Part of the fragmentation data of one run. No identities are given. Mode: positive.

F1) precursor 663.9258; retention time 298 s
m/z|rel_int
95.0537|102
111.0486|151
113.0649|102
133.0913|999
134.0948|102
137.0662|148
155.0769|255
173.0863|103
175.1040|164
177.1194|591
178.1215|108
180.1097|113
199.1049|211
217.1137|187
239.1592|126
243.1333|177
261.1415|257
287.1603|180
305.1704|409
331.1893|140
349.1977|342
371.2419|100
375.2166|180
393.2263|518
437.2538|488
481.2841|451
525.3117|306
569.3414|148

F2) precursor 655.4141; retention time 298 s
m/z|rel_int
95.0533|45
111.0493|137
113.0650|67
125.0658|38
131.0761|78
133.0922|999
134.0946|73
137.0656|144
155.0765|179
157.0926|46
175.1035|88
177.1193|396
178.1250|57
180.1097|49
181.0947|44
195.1313|61
199.1049|109
221.1466|57
239.1601|70
243.1327|111
283.1880|91
287.1595|100
327.2151|60
331.1875|87
371.2453|47
375.2185|63
419.2441|44
652.3725|42

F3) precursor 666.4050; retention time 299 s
m/z|rel_int
111.0495|107
133.0916|999
155.0759|169
175.1025|115
177.1189|567
180.1104|126
199.1046|134
217.1142|204
243.1319|146
261.1418|308
283.1863|98
287.1611|138
305.1706|447
331.1882|116
349.1987|475
350.2025|107
375.2186|92
393.2272|524
394.2315|172
437.2560|703
438.2574|140
481.2837|501
482.2877|155
525.3114|399
526.3148|95
547.2979|122
569.3403|154
613.3651|104

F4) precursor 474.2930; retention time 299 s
m/z|rel_int
136.0928|175
168.1089|30
170.0994|63
180.1095|56
182.1007|999
183.1028|91
474.2932|124

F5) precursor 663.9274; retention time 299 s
m/z|rel_int
111.0490|143
133.0921|999
137.0647|122
144.0828|103
155.0768|196
157.0928|94
175.1042|158
177.1198|507
180.1110|160
199.1052|124
217.1122|119
221.1451|119
239.1580|134
243.1319|155
261.1413|254
283.1877|116
287.1620|149
305.1708|342
331.1896|192
349.1995|338
375.2155|108
393.2260|485
437.2550|616
481.2827|547
482.2861|110
525.3126|410
526.3195|105
569.3397|254

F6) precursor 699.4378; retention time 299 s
m/z|rel_int
111.0490|105
131.0767|63
133.0915|999
134.0962|82
137.0653|116
155.0769|185
175.1044|90
177.1195|463
178.1217|56
180.1087|70
195.1298|73
199.1045|86
221.1480|80
239.1581|81
243.1326|105
283.1888|134
287.1621|177
327.2163|77
331.1904|98
375.2172|126
419.2479|115
437.2534|65
463.2752|59
481.2838|68
696.4005|323
696.9039|257
697.4048|176
697.9058|67

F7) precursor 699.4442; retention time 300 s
m/z|rel_int
111.0505|139
131.0770|88
133.0927|999
134.0963|115
137.0663|149
155.0783|192
175.1062|93
177.1213|415
180.1109|79
195.1330|95
199.1075|93
221.1492|81
239.1613|80
243.1349|93
287.1623|132
305.1733|110
327.2192|83
331.1911|140
349.2016|81
375.2204|94
419.2493|94
437.2608|90
481.2835|101
525.3148|77
696.4080|748
696.9097|510
697.4114|371
697.9139|80

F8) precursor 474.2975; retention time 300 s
m/z|rel_int
136.0943|145
168.1108|55
170.1013|82
180.1117|93
182.1023|999
183.1048|109
345.1972|30
346.1454|24
346.2019|67
471.2920|44
474.2968|120

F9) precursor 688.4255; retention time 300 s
m/z|rel_int
111.0504|175
133.0930|999
137.0666|174
155.0774|198
173.0885|128
175.1049|131
177.1212|539
180.1099|117
195.1326|121
199.1059|190
217.1148|198
221.1507|120
243.1351|200
261.1438|388
283.1900|127
287.1636|225
305.1736|417
331.1920|143
349.2028|447
375.2222|149
393.2306|502
394.2341|121
437.2600|576
438.2610|138
481.2894|462
482.2930|143
525.3160|310
569.3436|188

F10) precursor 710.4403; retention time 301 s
m/z|rel_int
111.0502|133
113.0661|148
133.0927|999
134.0964|156
155.0795|170
168.1101|140
175.1032|125
177.1205|434
180.1111|338
199.1066|130
217.1148|137
243.1354|252
261.1448|229
283.1869|163
287.1615|195
305.1752|286
332.1897|124
349.2022|422
393.2309|490
419.2473|129
437.2597|437
438.2584|150
481.2894|516
525.3168|338
526.3169|145
569.3425|310
591.3295|116
613.3713|184

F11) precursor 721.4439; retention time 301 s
m/z|rel_int
111.0500|139
131.0763|111
133.0931|999
134.0970|75
137.0679|84
155.0781|218
175.1055|122
177.1210|658
180.1107|132
199.1067|82
221.1506|82
239.1616|68
243.1325|88
283.1891|118
287.1627|78
305.1701|85
327.2171|73
371.2487|91
375.2219|102
393.2317|83
419.2466|107
437.2583|99
481.2898|111
525.3217|130
718.4241|317
718.9243|207
719.4314|195
719.9434|76

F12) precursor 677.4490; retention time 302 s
m/z|rel_int
99.0515|54
111.0525|168
113.0689|98
131.0805|75
133.0963|999
134.0997|71
137.0698|138
155.0809|211
157.0970|57
175.1095|114
177.1255|467
178.1289|48
180.1144|52
195.1373|91
199.1102|93
221.1539|96
239.1664|119
243.1414|107
283.1957|78
287.1713|102
327.2269|62
331.1985|91
371.2556|41
375.2302|92
419.2603|63
459.3143|42
674.4060|48
674.9099|43

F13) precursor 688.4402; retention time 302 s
m/z|rel_int
111.0525|170
131.0782|130
133.0963|999
134.0995|117
155.0813|221
175.1099|112
177.1247|470
180.1151|120
199.1095|143
217.1208|171
239.1667|119
243.1408|159
261.1495|375
287.1708|176
305.1792|528
331.1997|177
349.2092|457
375.2299|135
393.2398|547
394.2408|111
437.2693|658
438.2728|153
481.2993|635
482.3012|155
525.3279|505
526.3304|192
569.3580|357
613.3865|117

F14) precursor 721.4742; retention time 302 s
m/z|rel_int
111.0527|126
113.0687|74
131.0789|79
133.0961|999
134.0994|91
137.0701|103
155.0816|208
175.1101|97
177.1251|540
178.1297|81
180.1154|83
195.1374|69
199.1109|83
221.1550|71
239.1661|108
243.1404|106
283.1962|111
287.1720|108
327.2248|97
331.1998|130
371.2543|86
375.2296|117
419.2571|125
463.2888|75
507.3213|70
718.4352|181
718.9396|141
719.4408|115

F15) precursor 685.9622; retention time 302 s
m/z|rel_int
131.0805|115
133.0960|999
137.0698|158
155.0824|138
175.1101|149
177.1254|541
180.1156|151
199.1099|124
217.1198|143
221.1538|133
239.1655|182
243.1402|144
261.1507|346
283.1953|115
287.1692|214
305.1803|355
331.2011|128
349.2100|457
375.2275|142
393.2397|474
437.2689|536
438.2688|163
481.2994|689
482.3036|132
525.3278|472
526.3308|151
569.3578|300
613.3878|112

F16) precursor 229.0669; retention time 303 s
m/z|rel_int
115.0628|30
127.0638|71
128.0720|332
129.0787|179
130.0829|30
131.0592|115
139.0647|184
140.0679|28
145.0757|62
155.0709|121
157.0767|999
158.0801|120
167.0611|20
168.0697|60
173.0726|53
183.0572|29
184.0657|76
185.0730|280
186.0766|46
195.0683|38
229.0664|189

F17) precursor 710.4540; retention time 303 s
m/z|rel_int
111.0526|162
133.0958|999
134.1005|114
137.0694|123
144.0872|161
155.0818|250
173.0918|157
175.1101|157
177.1250|715
180.1135|128
195.1386|105
199.1094|267
217.1193|220
221.1536|180
243.1396|150
261.1496|307
287.1684|210
305.1807|418
331.1989|180
349.2100|485
393.2384|406
394.2422|140
437.2697|523
438.2690|107
481.2983|539
482.3025|144
525.3303|409
569.3587|220

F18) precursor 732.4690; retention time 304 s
m/z|rel_int
111.0517|170
133.0957|999
134.1002|187
137.0705|174
155.0800|261
168.1137|140
175.1083|216
177.1247|536
180.1142|328
217.1193|143
221.1560|186
243.1403|199
245.1469|136
261.1491|221
283.1939|152
305.1785|338
331.1979|176
349.2069|354
393.2404|432
437.2676|494
438.2669|136
481.2985|542
482.3008|229
525.3290|415
569.3575|356
570.3548|136
613.3855|180
657.4219|148

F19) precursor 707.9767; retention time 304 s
m/z|rel_int
111.0529|106
113.0663|87
131.0798|102
133.0960|999
137.0705|138
155.0815|170
175.1082|108
177.1250|581
199.1099|124
217.1215|121
219.1396|82
221.1543|92
243.1403|160
261.1494|160
283.1955|120
287.1703|174
305.1791|237
321.2046|115
331.1971|95
349.2086|297
375.2277|88
393.2396|314
419.2592|80
437.2691|409
481.2983|386
525.3289|333
526.3322|96
569.3542|174

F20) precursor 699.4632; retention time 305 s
m/z|rel_int
95.0576|37
99.0515|64
111.0522|101
113.0686|60
131.0797|61
133.0960|999
134.0995|80
137.0701|125
155.0813|188
157.0960|56
175.1095|109
177.1252|466
178.1282|35
180.1138|45
195.1355|92
199.1107|107
221.1550|67
239.1664|91
243.1393|89
283.1965|78
287.1704|92
327.2267|61
331.2001|95
371.2548|37
375.2301|76
419.2577|56
696.4235|44
696.9222|47

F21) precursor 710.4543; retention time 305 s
m/z|rel_int
111.0518|123
133.0960|999
137.0691|113
155.0813|189
177.1251|408
180.1147|149
195.1360|110
199.1103|121
217.1195|150
221.1536|87
239.1658|97
243.1398|136
261.1498|266
283.1953|101
287.1683|151
305.1797|263
331.1977|97
349.2090|302
375.2290|88
393.2393|332
437.2682|507
438.2726|86
481.2978|604
482.3015|149
525.3268|377
526.3320|124
569.3568|278
613.3890|129

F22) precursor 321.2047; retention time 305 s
m/z|rel_int
108.0891|719
109.0919|67
122.1049|42
126.1006|170
127.1028|24
132.0897|35
134.1064|77
136.0857|691
137.0882|59
138.1004|33
148.0880|21
150.1022|999
151.1055|102
168.1142|617
169.1183|86
178.0989|371
179.1023|34
180.1149|86
194.1313|32
196.1107|233
197.1115|36
233.1822|79
259.1992|23
261.1766|36
275.1981|110
285.1802|34
303.1950|40
304.1973|21

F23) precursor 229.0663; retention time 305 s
m/z|rel_int
91.0613|24
103.0620|25
115.0640|75
116.0654|25
126.0543|22
127.0626|93
128.0710|406
129.0780|144
131.0573|98
132.0616|26
139.0641|148
140.0704|56
144.0625|24
145.0737|58
155.0711|77
157.0764|999
158.0795|122
167.0614|38
168.0717|80
173.0705|75
182.1073|28
184.0659|94
185.0722|320
186.0751|65
195.0697|39
229.0662|169

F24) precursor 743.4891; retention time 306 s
m/z|rel_int
111.0517|128
113.0688|68
133.0959|999
134.1002|80
137.0699|108
155.0809|165
175.1104|141
177.1249|649
178.1283|81
180.1140|93
199.1121|107
221.1539|139
239.1665|80
243.1393|100
283.1956|89
287.1695|131
305.1800|69
327.2229|70
331.1980|108
371.2539|67
375.2259|84
419.2562|118
437.2669|86
463.2905|95
740.4536|480
740.9537|375
741.4534|268
741.9547|116

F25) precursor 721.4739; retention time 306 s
m/z|rel_int
95.0563|51
99.0511|53
111.0525|137
113.0677|63
131.0795|76
133.0957|999
134.0985|89
137.0692|144
155.0812|199
157.0973|50
175.1091|127
177.1243|515
178.1286|67
195.1357|106
199.1103|126
221.1527|98
239.1645|60
243.1390|109
283.1949|110
287.1681|84
327.2246|95
331.1978|98
371.2555|77
375.2275|90
419.2571|66
718.4353|138
718.9340|88
719.4393|52

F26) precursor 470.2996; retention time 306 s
m/z|rel_int
124.0849|23
126.1006|50
166.0977|118
178.0981|35
180.1141|89
194.0945|34
272.1708|40
285.1804|48
303.1909|24
344.1995|63
345.2061|999
346.1537|23
346.2084|195
347.2079|38
470.2995|544

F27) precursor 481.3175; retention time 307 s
m/z|rel_int
95.0560|178
99.0516|280
102.0760|175
109.0717|102
111.0530|260
113.0680|226
120.0907|97
125.0669|67
133.0955|999
137.0687|384
139.0839|73
155.0821|223
156.0871|125
157.0955|84
168.1133|72
175.1051|78
177.1238|424
180.1146|399
181.0995|134
192.1142|84
195.1364|103
199.1101|118
239.1639|92
243.1393|73
283.1934|90
326.1467|90
331.1998|124
375.2324|92

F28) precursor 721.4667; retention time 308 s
m/z|rel_int
99.0506|49
111.0510|106
113.0668|90
131.0780|81
133.0940|999
134.0967|75
137.0673|117
155.0792|126
157.0954|49
175.1069|103
177.1223|436
178.1253|50
180.1109|47
195.1341|87
199.1083|97
221.1503|88
239.1629|91
243.1376|102
265.1803|38
283.1921|102
287.1666|91
327.2217|73
331.1940|81
371.2496|56
375.2247|60
419.2543|62
463.2812|42
718.4280|48

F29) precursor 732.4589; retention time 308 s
m/z|rel_int
111.0504|119
133.0934|999
137.0677|172
155.0795|138
175.1063|112
177.1221|511
180.1128|120
199.1060|119
217.1167|127
221.1505|135
239.1637|106
243.1368|136
261.1465|219
287.1654|190
305.1750|302
331.1938|160
349.2034|362
393.2330|433
437.2607|442
438.2672|120
481.2920|594
482.2951|118
525.3200|563
526.3240|124
569.3483|341
570.3527|109
613.3801|217
614.3797|125

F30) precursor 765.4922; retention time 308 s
m/z|rel_int
111.0520|104
113.0669|132
131.0790|80
133.0940|999
137.0690|99
155.0795|137
175.1070|117
177.1219|513
180.1102|76
199.1081|70
221.1516|104
239.1636|75
243.1378|101
265.1784|73
283.1926|115
287.1653|115
327.2203|83
331.1938|120
349.2036|73
375.2227|112
393.2318|74
419.2512|82
481.2911|76
507.3052|72
762.4543|408
762.9585|273
763.4611|221
763.9585|66

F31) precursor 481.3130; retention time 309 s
m/z|rel_int
91.0520|107
95.0557|161
99.0511|112
109.0736|125
110.0781|90
111.0509|315
113.0660|263
124.0870|117
131.0794|136
133.0934|999
136.0856|92
137.0667|319
155.0806|281
168.1116|162
177.1239|482
180.1115|465
192.1131|399
195.1340|188
199.1088|88
243.1334|142
284.2011|98
287.1618|90
293.2072|99
308.1351|87
326.1450|140
360.1656|208
463.2817|88
478.3026|95

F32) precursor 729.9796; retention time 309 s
m/z|rel_int
111.0511|88
133.0932|999
134.0976|87
155.0789|163
166.0985|155
175.1061|112
177.1221|401
180.1119|152
195.1371|89
199.1086|92
217.1173|124
221.1517|140
239.1630|126
243.1382|111
261.1450|108
287.1652|115
305.1729|204
327.2186|95
349.2043|190
375.2272|107
393.2335|239
437.2611|300
481.2914|431
482.2997|90
525.3186|387
526.3204|114
569.3501|303
613.3738|109

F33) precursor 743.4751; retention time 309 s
m/z|rel_int
99.0500|62
111.0502|100
113.0665|109
131.0764|109
133.0931|999
134.0964|102
137.0667|125
155.0787|175
175.1047|98
177.1213|520
178.1229|64
195.1333|90
199.1075|109
219.1322|51
221.1487|133
239.1618|104
243.1360|111
283.1904|103
287.1643|107
327.2183|71
331.1926|87
371.2471|67
375.2225|105
419.2462|75
463.2768|60
740.4374|79
740.9382|67
741.4392|49

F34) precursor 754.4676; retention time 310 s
m/z|rel_int
113.0661|110
133.0932|999
134.0968|107
137.0663|150
155.0784|183
173.0868|117
175.1056|149
177.1217|549
199.1051|143
217.1149|190
221.1495|107
239.1608|122
243.1342|165
261.1448|263
287.1623|167
305.1727|246
331.1906|158
349.2021|367
375.2218|158
393.2302|334
419.2493|106
437.2603|400
481.2870|499
525.3150|395
526.3192|111
569.3449|276
570.3484|114
613.3749|182

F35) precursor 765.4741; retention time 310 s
m/z|rel_int
111.0497|106
131.0776|101
133.0931|999
137.0663|92
155.0785|113
177.1214|435
178.1238|73
180.1109|102
217.1146|121
221.1475|93
243.1333|126
261.1445|103
287.1632|130
305.1721|125
331.1893|108
349.2013|155
375.2199|109
393.2283|140
437.2578|187
481.2869|208
525.3203|222
569.3433|156
570.3458|88
613.3714|153
762.4528|769
762.9538|732
763.4533|478
763.9561|165

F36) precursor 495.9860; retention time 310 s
m/z|rel_int
91.0519|143
99.0497|84
100.0579|78
109.0699|79
111.0499|313
113.0659|160
120.0853|82
131.0779|92
133.0929|999
134.0967|94
135.0815|87
137.0663|293
151.1054|131
153.0634|72
155.0784|206
168.1101|93
175.1054|115
177.1207|426
178.1236|85
180.1108|253
184.0834|205
195.1321|111
199.1071|127
239.1629|107
243.1337|95
283.1910|74
287.1649|86
331.1912|93

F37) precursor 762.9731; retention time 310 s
m/z|rel_int
133.0929|999
134.0958|88
137.0663|166
155.0790|135
175.1054|86
177.1203|531
180.1114|80
195.1331|83
199.1071|74
221.1495|86
239.1613|112
243.1380|96
261.1437|92
283.1895|95
287.1647|131
305.1739|154
349.2020|219
375.2190|116
393.2312|223
419.2504|117
437.2573|219
463.2800|75
481.2886|242
507.3042|90
525.3159|283
569.3457|234
570.3511|89
613.3741|137

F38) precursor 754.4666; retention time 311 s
m/z|rel_int
111.0502|113
131.0769|112
133.0927|999
175.1042|96
177.1214|455
180.1112|125
217.1160|105
243.1344|118
261.1447|166
283.1899|85
287.1648|101
305.1729|234
327.2177|98
331.1891|110
349.2025|345
375.2214|100
393.2303|363
394.2296|83
437.2581|491
438.2595|95
481.2877|410
482.2904|108
525.3148|432
526.3181|122
569.3431|370
570.3486|108
613.3719|195
657.4002|97

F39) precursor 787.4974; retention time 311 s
m/z|rel_int
111.0498|91
113.0643|91
131.0771|153
133.0928|999
134.0969|71
137.0672|123
155.0764|161
175.1056|84
177.1209|547
180.1106|100
199.1052|82
219.1333|70
221.1487|110
243.1340|113
261.1447|75
283.1892|87
287.1638|114
327.2184|99
349.1973|119
371.2482|83
393.2267|110
437.2619|85
463.2788|96
481.2895|101
525.3181|113
784.4644|378
784.9659|473
785.4643|320

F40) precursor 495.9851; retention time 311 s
m/z|rel_int
91.0509|169
95.0530|190
102.0736|102
111.0489|179
113.0657|140
120.0851|166
126.0995|83
131.0770|139
133.0930|999
134.0976|121
137.0674|239
139.0837|94
146.0629|85
151.1023|111
155.0773|254
166.0939|118
177.1206|472
180.1105|790
181.1164|232
184.0834|326
195.1323|109
199.1016|86
206.0925|126
221.1483|90
239.1631|109
283.1935|125
315.1519|84
375.2232|125

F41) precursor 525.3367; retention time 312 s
m/z|rel_int
91.0506|123
95.0545|114
99.0487|192
102.0754|158
111.0504|173
113.0662|163
131.0788|136
133.0928|999
137.0658|295
155.0777|196
166.0980|145
175.1066|156
177.1210|471
180.1103|586
181.1102|125
195.1289|141
233.0833|161
243.1328|132
251.0904|118
260.1201|132
277.1083|177
287.1610|119
305.1724|140
321.1412|134
349.1993|138
393.2296|288
437.2561|235
481.2880|335

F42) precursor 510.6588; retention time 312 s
m/z|rel_int
91.0527|97
95.0546|88
99.0495|151
102.0725|83
109.0714|74
111.0499|224
113.0657|127
124.0845|59
131.0771|116
133.0930|999
134.0990|95
137.0671|157
138.0687|52
139.0815|54
153.0627|73
155.0780|248
175.1060|69
177.1209|431
180.1114|339
181.0933|67
195.1318|65
199.1053|125
204.0722|53
221.1484|57
239.1629|52
243.1336|59
287.1636|85
331.1907|59

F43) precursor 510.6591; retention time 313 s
m/z|rel_int
91.0518|140
95.0542|55
99.0489|99
102.0732|118
109.0695|72
111.0501|226
113.0649|188
131.0756|97
133.0919|999
134.0971|67
137.0670|202
151.1024|80
153.0627|57
155.0773|190
175.1049|68
177.1204|361
180.1092|254
181.1132|48
195.1306|81
199.1059|124
202.0729|57
204.0680|52
217.1197|63
221.1476|52
239.1589|71
243.1348|69
287.1624|59
331.1888|50

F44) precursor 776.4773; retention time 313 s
m/z|rel_int
133.0928|999
134.0955|110
137.0650|108
155.0768|98
175.1039|119
177.1206|535
180.1100|122
199.1054|95
217.1139|131
221.1477|96
243.1339|106
261.1446|173
287.1617|160
305.1720|195
331.1912|106
349.1996|340
375.2178|97
393.2275|330
419.2455|96
437.2564|388
438.2561|108
481.2849|358
482.2876|122
525.3141|380
526.3168|99
569.3429|324
613.3698|177
657.3972|95

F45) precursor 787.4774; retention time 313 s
m/z|rel_int
131.0778|34
133.0922|331
137.0659|33
155.0770|42
177.1201|149
199.1055|30
217.1162|26
221.1489|29
243.1326|41
283.1869|28
287.1619|33
305.1724|33
331.1917|33
349.1994|60
371.2469|31
393.2290|68
419.2483|26
437.2555|77
481.2848|64
507.3010|31
525.3113|86
569.3412|71
613.3699|59
784.4614|203
784.9598|247
785.4630|104
785.9684|41
787.4711|999

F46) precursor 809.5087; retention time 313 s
m/z|rel_int
111.0495|125
113.0649|112
131.0768|151
133.0921|999
137.0672|156
155.0776|168
175.1041|144
177.1195|812
178.1264|101
180.1103|104
199.1075|111
221.1483|127
239.1603|101
283.1888|117
287.1628|103
305.1724|110
331.1902|110
375.2202|126
393.2272|103
419.2485|126
437.2534|103
463.2738|137
481.2856|120
569.3416|138
806.4787|337
806.9788|331
807.4800|244
807.9688|121

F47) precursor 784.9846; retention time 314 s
m/z|rel_int
113.0668|76
131.0755|85
133.0923|999
137.0668|98
155.0771|187
175.1046|102
177.1204|578
180.1091|85
195.1303|88
199.1063|139
221.1485|157
239.1605|90
283.1893|72
287.1618|143
305.1768|75
327.2164|87
331.1903|113
349.2003|141
371.2488|82
375.2159|92
393.2256|125
420.2495|82
437.2570|199
481.2838|195
525.3123|202
569.3419|205
613.3715|177
657.4028|72

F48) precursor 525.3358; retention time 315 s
m/z|rel_int
91.0515|104
95.0529|70
99.0493|109
102.0706|75
109.0692|51
111.0497|236
113.0656|108
131.0760|58
133.0926|999
137.0662|272
153.0597|57
155.0772|226
157.0909|56
166.0952|69
175.1041|77
177.1205|380
180.1097|231
192.1100|176
195.1313|80
199.1073|114
236.1047|71
239.1608|70
287.1616|82
331.1916|52
437.2586|57
481.2873|60
484.3034|127
510.2850|61

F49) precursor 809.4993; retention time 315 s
m/z|rel_int
131.0762|120
133.0924|999
134.0953|96
144.0817|90
175.1045|116
177.1213|607
221.1479|102
239.1615|92
243.1355|103
261.1417|123
287.1600|117
305.1690|129
331.1876|81
349.2026|120
371.2478|84
393.2281|178
419.2474|98
420.2475|89
437.2583|181
481.2867|188
525.3134|236
569.3395|148
570.3474|83
613.3676|160
806.4750|607
806.9788|607
807.4774|493
807.9726|216

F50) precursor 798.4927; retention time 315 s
m/z|rel_int
111.0499|96
133.0924|999
134.0955|100
137.0654|95
144.0827|100
155.0785|85
175.1060|110
177.1204|494
221.1499|90
243.1297|110
261.1461|174
287.1621|120
305.1718|162
331.1902|102
349.2005|252
375.2180|87
393.2289|300
419.2450|105
437.2564|362
481.2871|349
482.2881|92
525.3144|271
526.3220|80
569.3425|311
570.3426|85
613.3710|215
614.3746|77
657.3973|98

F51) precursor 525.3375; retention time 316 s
m/z|rel_int
89.0669|58
95.0554|66
99.0489|114
111.0510|223
113.0667|106
119.0548|64
131.0771|62
133.0930|999
134.0957|112
137.0660|215
155.0794|131
175.1046|70
177.1205|399
178.1241|90
180.1105|238
181.0966|85
181.1131|75
192.1138|179
195.1311|149
236.1039|77
239.1596|80
243.1342|68
272.1663|58
273.1683|60
287.1627|73
331.1914|72
375.2225|57
484.3073|138

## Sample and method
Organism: Homo sapiens
Mass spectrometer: maXis
Study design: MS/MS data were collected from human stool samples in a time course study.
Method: maXis instrument, MS/MS
Material: stool
Project: Human Stool Study from Human Stool
Tags: Human, Time Course, Stool
